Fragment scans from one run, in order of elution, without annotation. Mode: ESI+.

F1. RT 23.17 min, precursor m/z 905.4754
```text
- 905.465 999
- 697.372 142
- 742.409 52
- 589.266 38
```

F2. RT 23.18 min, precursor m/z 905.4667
```text
- 905.470 999
- 697.364 52
- 698.363 50
- 776.189 42
- 856.102 38
- 828.689 37
```

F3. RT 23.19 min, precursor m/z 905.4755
```text
- 905.480 999
- 697.392 107
- 191.110 51
- 589.275 49
- 753.974 44
- 589.342 41
- 676.450 40
```

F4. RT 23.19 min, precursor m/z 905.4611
```text
- 697.389 999
- 191.107 985
- 698.359 845
- 567.452 830
- 590.277 690
```

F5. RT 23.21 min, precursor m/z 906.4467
```text
- 697.362 999
- 698.355 553
- 699.442 451
- 697.470 439
- 589.279 421
- 703.430 313
- 601.263 301
- 887.476 301
```

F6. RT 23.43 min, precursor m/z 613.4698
```text
- 261.220 999
- 333.235 990
- 335.258 981
- 595.447 911
- 596.484 789
- 241.195 684
- 259.226 561
- 271.241 561
- 325.283 561
- 491.373 534
- 255.180 526
- 121.097 517
- 137.147 500
- 175.148 491
- 285.267 491
- 81.069 482
- 246.189 482
- 337.724 482
```

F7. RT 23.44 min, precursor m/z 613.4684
```text
- 613.476 999
- 335.253 234
- 261.216 106
- 259.201 100
- 595.466 100
- 596.506 99
- 337.272 93
- 135.112 86
- 333.245 76
- 262.210 72
- 81.067 68
- 503.384 64
- 159.117 61
- 161.130 60
- 177.161 55
- 109.102 55
- 331.259 54
- 123.114 45
```

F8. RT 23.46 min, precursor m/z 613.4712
```text
- 335.255 999
- 337.282 623
- 595.472 573
- 95.087 501
- 261.212 476
- 333.241 369
- 121.098 363
- 259.210 323
- 109.100 316
- 336.263 316
- 81.069 307
- 159.115 269
- 539.441 263
- 151.141 257
- 137.164 238
- 321.230 232
- 175.138 225
- 258.214 225
```

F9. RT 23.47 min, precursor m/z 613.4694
```text
- 613.477 999
- 335.261 235
- 261.220 160
- 595.472 148
- 149.127 99
- 337.284 98
- 163.148 96
- 333.241 92
- 81.067 86
- 107.083 77
- 109.100 73
- 596.470 63
- 503.375 62
- 121.094 61
- 336.263 60
- 281.221 60
- 124.120 56
- 259.205 56
```

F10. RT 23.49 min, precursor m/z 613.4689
```text
- 613.476 999
- 335.258 239
- 336.258 102
- 595.461 95
- 261.223 80
- 596.478 76
- 337.272 68
- 95.092 64
- 333.232 62
- 135.117 59
- 517.372 50
- 243.210 49
- 109.098 46
- 241.189 46
- 133.095 44
- 259.197 43
- 149.141 43
- 152.147 39
```

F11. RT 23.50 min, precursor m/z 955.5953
```text
- 613.474 999
- 335.258 619
- 614.473 383
- 336.260 282
- 333.238 143
- 261.215 137
- 259.196 104
- 615.504 101
- 163.066 90
- 337.259 90
- 613.657 84
- 595.440 84
- 596.551 68
- 595.529 60
- 262.214 47
- 145.050 44
- 477.348 43
- 741.428 43
```

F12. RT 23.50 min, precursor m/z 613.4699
```text
- 613.476 999
- 335.254 208
- 337.269 130
- 109.100 108
- 259.201 105
- 161.139 99
- 503.409 91
- 261.224 82
- 333.238 75
- 123.114 70
- 595.481 64
- 489.368 62
- 596.474 60
- 81.068 54
- 335.362 54
- 515.405 54
- 336.244 50
- 521.439 50
```

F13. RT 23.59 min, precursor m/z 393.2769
```text
- 376.258 999
- 377.259 294
- 378.266 45
- 376.387 37
- 376.430 32
- 292.198 28
- 209.138 25
- 393.271 23
```

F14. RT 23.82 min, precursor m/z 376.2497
```text
- 292.196 999
- 293.183 878
- 209.132 617
- 293.252 597
- 302.179 590
- 303.193 349
```

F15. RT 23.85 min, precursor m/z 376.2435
```text
- 292.199 999
- 293.183 571
- 303.185 526
- 302.239 446
- 119.081 437
- 302.172 437
```

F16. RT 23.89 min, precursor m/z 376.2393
```text
- 302.185 999
- 293.190 733
- 358.246 602
- 292.195 447
- 209.127 387
- 133.119 341
- 294.238 271
- 359.371 261
- 294.188 256
- 303.204 246
```

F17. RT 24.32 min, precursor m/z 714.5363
```text
- 534.486 999
- 696.540 810
- 516.470 539
- 697.536 422
- 262.252 386
- 535.491 329
- 517.486 235
- 518.480 172
- 504.485 165
- 272.265 147
- 280.258 117
- 698.536 110
- 697.631 94
- 535.604 67
- 263.248 65
- 696.756 65
- 536.476 64
- 695.474 59
```

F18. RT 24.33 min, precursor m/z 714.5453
```text
- 534.486 999
- 696.538 774
- 516.473 656
- 262.253 549
- 535.489 447
- 517.477 398
- 697.548 364
- 263.252 195
- 280.257 195
- 518.488 169
- 698.539 165
- 504.476 155
- 536.491 121
- 505.495 86
- 165.179 76
- 505.562 62
- 697.670 61
- 519.501 54
```

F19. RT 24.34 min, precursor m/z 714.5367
```text
- 534.483 999
- 696.543 597
- 516.478 494
- 535.486 328
- 517.488 246
- 697.535 244
- 262.252 241
- 518.480 104
- 504.497 96
- 263.250 94
- 272.262 87
- 536.517 85
- 698.535 81
- 505.462 79
- 516.602 73
- 698.612 62
- 250.251 56
- 602.024 55
```

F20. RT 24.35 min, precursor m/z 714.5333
```text
- 534.484 999
- 262.256 547
- 516.481 517
- 696.540 458
- 697.546 412
- 535.493 312
- 517.477 224
- 697.645 195
- 518.482 165
- 504.481 134
- 263.251 97
- 534.615 97
- 536.486 94
- 698.629 89
- 233.223 88
- 245.227 71
- 505.490 71
- 519.476 63
```

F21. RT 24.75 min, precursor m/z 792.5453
```text
- 335.256 999
- 613.474 348
- 336.256 261
- 261.224 210
- 337.265 167
- 333.237 163
- 614.480 158
- 595.473 102
- 95.082 80
- 259.208 75
- 149.131 69
- 615.467 67
- 384.365 62
- 135.122 60
- 572.484 60
- 264.250 56
- 131.111 55
- 596.474 50
```

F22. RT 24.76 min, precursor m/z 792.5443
```text
- 335.257 999
- 613.478 508
- 336.265 242
- 614.485 168
- 595.471 161
- 337.269 143
- 261.220 142
- 259.202 118
- 333.243 112
- 739.741 81
- 109.102 80
- 81.068 68
- 543.418 66
- 163.149 62
- 614.249 62
- 173.134 60
- 595.603 59
- 596.475 58
```

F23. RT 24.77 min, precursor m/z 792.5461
```text
- 335.256 999
- 613.478 352
- 336.254 230
- 261.219 173
- 595.475 151
- 337.273 148
- 614.483 143
- 596.479 120
- 259.204 94
- 338.262 75
- 109.099 73
- 333.246 58
- 81.070 54
- 149.135 47
- 503.369 45
- 354.328 44
- 375.292 43
- 597.490 43
```

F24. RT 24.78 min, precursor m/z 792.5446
```text
- 335.256 999
- 613.477 349
- 336.259 173
- 337.268 158
- 261.218 134
- 613.564 117
- 614.488 99
- 595.469 83
- 109.101 73
- 123.113 72
- 333.235 63
- 149.130 53
- 596.484 53
- 260.212 47
- 557.412 47
- 161.129 44
- 259.207 42
- 335.381 41
```

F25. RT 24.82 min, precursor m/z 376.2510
```text
- 293.177 999
- 302.183 625
- 292.203 475
- 209.125 442
- 85.069 416
- 101.068 408
```

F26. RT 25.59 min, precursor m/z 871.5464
```text
- 871.572 999
```

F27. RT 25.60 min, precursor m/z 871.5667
```text
- 871.578 999
- 592.318 62
- 593.260 59
```

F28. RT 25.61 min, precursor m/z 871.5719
```text
- 871.561 999
- 593.290 58
```

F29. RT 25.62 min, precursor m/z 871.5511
```text
- 871.563 999
- 593.272 85
- 848.484 54
- 869.477 43
```

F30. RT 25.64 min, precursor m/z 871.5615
```text
- 871.568 999
- 593.268 66
- 863.613 42
- 663.218 32
```

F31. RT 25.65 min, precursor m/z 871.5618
```text
- 871.561 999
- 593.254 54
- 533.351 44
```

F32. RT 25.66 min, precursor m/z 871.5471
```text
- 593.254 999
- 594.250 657
- 592.270 640
- 459.221 444
```

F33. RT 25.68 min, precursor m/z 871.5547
```text
- 593.266 999
- 592.282 749
- 594.266 574
```

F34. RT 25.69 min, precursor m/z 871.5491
```text
- 593.291 999
- 370.323 448
- 559.368 425
- 592.257 417
- 235.160 393
```

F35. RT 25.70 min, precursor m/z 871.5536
```text
- 594.258 999
```

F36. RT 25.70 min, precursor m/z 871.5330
```text
- 593.267 999
- 575.042 905
- 868.987 864
- 593.370 837
- 533.243 729
- 297.205 675
```

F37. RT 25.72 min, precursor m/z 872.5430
```text
- 593.269 999
- 592.260 520
- 594.300 479
- 594.245 406
```

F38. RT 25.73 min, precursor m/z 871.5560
```text
- 871.565 999
- 533.260 30
- 593.266 29
- 436.982 26
```

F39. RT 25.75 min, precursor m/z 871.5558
```text
- 871.567 999
- 593.262 49
- 592.302 43
- 175.124 35
- 545.418 26
- 831.701 25
- 822.840 22
```

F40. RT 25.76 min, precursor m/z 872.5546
```text
- 593.287 999
- 249.134 522
- 796.613 425
```

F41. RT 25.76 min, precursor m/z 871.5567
```text
- 871.566 999
- 593.270 35
- 592.253 33
- 573.559 28
```

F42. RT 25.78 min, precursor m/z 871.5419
```text
- 593.268 999
- 594.268 581
```

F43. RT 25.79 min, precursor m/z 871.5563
```text
- 593.274 999
- 533.254 343
```

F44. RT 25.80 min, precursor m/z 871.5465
```text
- 593.267 999
- 594.291 627
- 592.322 448
```

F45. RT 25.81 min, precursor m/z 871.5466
```text
- 593.275 999
- 534.279 746
- 594.263 746
- 592.341 706
- 869.978 666
```

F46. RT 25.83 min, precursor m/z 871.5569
```text
- 871.563 999
- 593.267 31
- 533.253 24
- 594.268 18
- 869.803 17
- 869.648 17
```

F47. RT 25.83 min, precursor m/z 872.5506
```text
- 593.271 999
- 594.247 633
- 533.274 617
- 592.237 528
- 593.468 520
- 783.203 503
- 871.047 487
- 722.249 398
```

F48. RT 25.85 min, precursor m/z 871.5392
```text
- 593.277 999
- 594.283 642
- 533.250 412
- 533.316 369
- 515.929 309
```

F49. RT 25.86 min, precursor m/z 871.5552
```text
- 871.563 999
- 593.271 48
- 594.263 32
- 814.628 29
- 551.265 23
- 595.280 19
```

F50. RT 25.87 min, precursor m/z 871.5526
```text
- 871.562 999
- 593.287 35
- 594.272 18
- 592.280 17
- 117.086 17
- 747.746 16
```

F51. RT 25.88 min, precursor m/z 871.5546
```text
- 871.567 999
- 533.248 31
- 593.293 29
- 769.062 18
- 731.273 16
- 792.533 16
- 862.831 16
- 592.253 15
```

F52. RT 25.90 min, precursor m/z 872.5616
```text
- 872.567 999
- 593.275 52
- 864.688 36
- 594.281 31
- 602.502 28
- 750.017 26
- 561.244 24
```

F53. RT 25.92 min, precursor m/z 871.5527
```text
- 593.274 999
- 593.317 940
- 594.295 940
- 592.259 554
- 658.356 420
- 592.410 411
```

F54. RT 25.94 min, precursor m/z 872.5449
```text
- 592.280 999
- 594.230 974
- 533.237 899
- 593.267 899
- 859.258 675
- 869.678 662
- 577.330 637
```

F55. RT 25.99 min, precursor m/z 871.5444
```text
- 593.286 999
- 592.341 734
- 592.259 700
- 751.532 572
- 773.383 529
```

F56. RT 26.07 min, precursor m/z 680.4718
```text
- 663.442 999
- 664.458 638
- 663.515 387
- 607.393 322
- 551.316 134
- 608.424 131
- 665.434 95
- 608.495 88
- 608.377 71
- 663.882 50
```

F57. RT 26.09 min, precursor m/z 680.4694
```text
- 663.446 999
- 664.446 457
- 607.392 349
- 608.390 190
- 665.464 157
- 609.398 97
- 551.317 69
- 552.337 60
- 607.653 53
- 663.697 51
- 625.505 49
```

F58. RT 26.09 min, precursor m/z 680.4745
```text
- 663.448 999
- 664.460 534
- 607.393 386
- 608.399 237
- 551.329 181
- 665.443 98
- 609.405 73
```

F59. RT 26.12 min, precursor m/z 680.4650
```text
- 663.449 999
- 664.437 471
- 607.389 347
- 608.387 197
- 551.330 119
- 665.468 101
- 609.511 47
- 662.929 45
- 552.324 39
```

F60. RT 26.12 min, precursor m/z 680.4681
```text
- 663.450 999
- 664.454 593
- 607.391 315
- 608.398 177
- 665.469 127
- 551.324 110
- 552.301 53
- 495.330 43
- 609.405 43
```

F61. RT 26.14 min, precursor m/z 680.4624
```text
- 663.449 999
- 664.457 443
- 607.386 351
- 608.382 174
- 664.536 156
- 665.437 142
- 551.312 115
- 608.476 107
- 495.282 62
- 663.710 50
- 495.364 46
- 609.391 45
```

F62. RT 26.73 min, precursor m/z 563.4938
```text
- 289.251 999
- 271.243 782
- 109.099 777
- 95.086 676
- 149.130 586
- 123.115 504
- 81.069 453
- 133.098 409
- 563.501 374
- 161.129 359
- 175.146 359
- 147.116 335
- 163.145 323
- 135.118 322
- 137.132 292
- 215.177 278
- 83.085 275
- 189.162 273
```

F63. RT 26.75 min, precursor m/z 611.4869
```text
- 560.688 999
```

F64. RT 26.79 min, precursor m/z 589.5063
```text
- 271.241 999
- 289.252 956
- 109.101 755
- 95.086 691
- 149.133 520
- 163.147 499
- 107.084 450
- 307.264 409
- 121.101 400
- 123.116 387
- 189.168 375
- 589.513 363
- 135.120 359
- 290.253 293
- 83.086 288
- 272.239 284
- 81.069 275
- 215.178 266
```

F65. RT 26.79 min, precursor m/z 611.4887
```text
- 611.495 999
- 611.727 22
```

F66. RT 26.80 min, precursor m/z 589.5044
```text
- 289.249 999
- 271.241 862
- 109.100 822
- 135.114 764
- 589.509 562
- 81.068 543
- 307.266 512
- 95.084 505
- 149.133 477
- 163.148 417
- 175.148 417
- 147.114 405
- 123.115 400
- 121.100 368
- 133.102 342
- 215.180 339
- 189.164 305
- 107.085 292
```

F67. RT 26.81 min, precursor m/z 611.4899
```text
- 611.497 999
- 611.702 38
```

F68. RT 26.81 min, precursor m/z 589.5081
```text
- 289.251 999
- 271.240 931
- 109.101 892
- 149.133 656
- 95.085 626
- 135.117 542
- 163.148 468
- 123.117 453
- 571.504 453
- 81.069 440
- 307.263 440
- 215.175 374
- 189.161 370
- 107.084 340
- 147.116 330
- 133.099 323
- 177.162 315
- 137.132 307
```

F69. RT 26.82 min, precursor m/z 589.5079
```text
- 271.241 999
- 289.249 937
- 307.261 688
- 95.085 679
- 109.100 676
- 135.115 606
- 123.117 518
- 149.133 460
- 163.147 453
- 121.100 441
- 161.131 416
- 107.084 380
- 571.502 364
- 187.146 317
- 215.180 312
- 175.148 291
- 133.100 291
- 272.243 262
```

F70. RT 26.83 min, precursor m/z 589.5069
```text
- 289.253 999
- 109.099 796
- 95.085 674
- 123.115 668
- 271.242 664
- 135.117 532
- 81.070 489
- 163.147 482
- 121.101 451
- 149.132 451
- 589.511 441
- 307.265 391
- 201.161 325
- 107.083 322
- 189.162 321
- 83.086 317
- 175.145 309
- 215.181 287
```

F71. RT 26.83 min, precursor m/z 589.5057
```text
- 289.251 999
- 271.238 759
- 109.100 653
- 123.115 517
- 135.116 485
- 307.261 485
- 121.100 469
- 149.131 431
- 589.514 397
- 175.148 383
- 95.085 377
- 163.147 374
- 81.069 359
- 571.508 332
- 137.132 320
- 107.086 278
- 161.131 273
- 177.160 264
```

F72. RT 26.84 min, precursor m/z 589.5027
```text
- 271.241 999
- 289.252 781
- 109.100 744
- 95.085 627
- 163.148 561
- 123.115 553
- 149.131 539
- 135.116 537
- 81.069 473
- 307.267 430
- 571.509 383
- 161.133 328
- 121.101 313
- 147.116 271
- 107.085 270
- 175.148 264
- 272.242 259
- 177.164 252
```

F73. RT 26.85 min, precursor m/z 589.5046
```text
- 289.250 999
- 271.240 957
- 109.100 793
- 95.084 761
- 121.100 699
- 307.262 652
- 135.115 606
- 149.130 558
- 123.115 548
- 107.085 502
- 175.145 482
- 81.069 405
- 147.116 383
- 133.099 348
- 83.084 335
- 571.514 329
- 163.146 326
- 161.131 316
```

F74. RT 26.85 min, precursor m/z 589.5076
```text
- 289.250 999
- 271.240 833
- 121.101 625
- 95.084 620
- 109.102 516
- 135.116 514
- 307.264 503
- 589.515 489
- 123.117 472
- 149.131 467
- 571.509 380
- 163.148 338
- 137.131 335
- 177.163 334
- 189.165 319
- 175.147 289
- 81.070 282
- 147.115 281
```

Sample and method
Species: Eremophila aureivisca
Instrument: micrOTOF-Q II
Preparation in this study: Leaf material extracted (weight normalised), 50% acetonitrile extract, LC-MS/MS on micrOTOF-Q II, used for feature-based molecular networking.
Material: leaf extract
Phylogenetic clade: h
Setting: eremean
Study: Plant tribe Myoporeae: 291 species and subspecies
Tags: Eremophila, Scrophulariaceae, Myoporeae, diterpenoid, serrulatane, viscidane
